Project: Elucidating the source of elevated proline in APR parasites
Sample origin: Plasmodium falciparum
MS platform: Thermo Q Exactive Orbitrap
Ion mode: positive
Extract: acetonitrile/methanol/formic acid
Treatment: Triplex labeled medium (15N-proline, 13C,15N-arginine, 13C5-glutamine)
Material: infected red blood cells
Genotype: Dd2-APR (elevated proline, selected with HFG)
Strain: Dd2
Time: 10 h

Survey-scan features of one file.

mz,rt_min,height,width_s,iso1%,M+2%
214.008,14.40,1.6e5,3,-,-
100.078,14.42,1.7e5,4,-,-
77.038,14.42,4.3e5,3,-,-
77.038,14.45,4.4e5,3,-,-
721.528,14.48,1.7e5,2,-,-
688.549,14.49,2.3e5,1,-,-
757.154,14.50,2.6e5,3,-,-
214.171,14.50,1.6e5,9,-,-
214.101,14.50,1.6e5,12,-,-
100.078,14.53,2.0e5,2,-,-
214.007,14.56,1.8e5,3,-,-
214.124,14.60,1.6e5,11,-,-
77.038,14.61,4.5e5,10,-,-
214.010,14.61,1.5e5,6,-,-
721.385,14.62,2.2e5,3,-,-
688.550,14.62,1.8e5,2,-,-
735.720,14.65,1.6e5,3,-,-
735.768,14.66,2.0e5,2,-,-
721.289,14.67,2.3e5,2,-,-
214.173,14.67,1.7e5,5,-,-
214.100,14.67,1.6e5,5,-,-
77.038,14.68,5.0e5,8,-,-
772.559,14.68,2.0e5,2,-,-
214.079,14.68,1.7e5,11,-,-
721.196,14.69,2.3e5,2,-,-
100.078,14.69,2.1e5,2,-,-
721.146,14.69,1.9e5,2,-,-
735.866,14.70,1.9e5,2,-,-
735.912,14.71,2.2e5,2,-,-
772.507,14.71,1.8e5,3,-,-
721.385,14.71,1.7e5,3,-,-
214.170,14.73,1.6e5,3,-,-
214.008,14.73,1.6e5,2,-,-
214.123,14.74,1.6e5,6,-,-
214.172,14.75,1.8e5,2,-,-
77.038,14.77,4.6e5,1,-,-
721.336,14.77,1.7e5,2,-,-
702.370,14.78,1.9e5,2,-,-
735.959,14.78,1.7e5,1,-,-
721.193,14.79,2.0e5,2,-,-
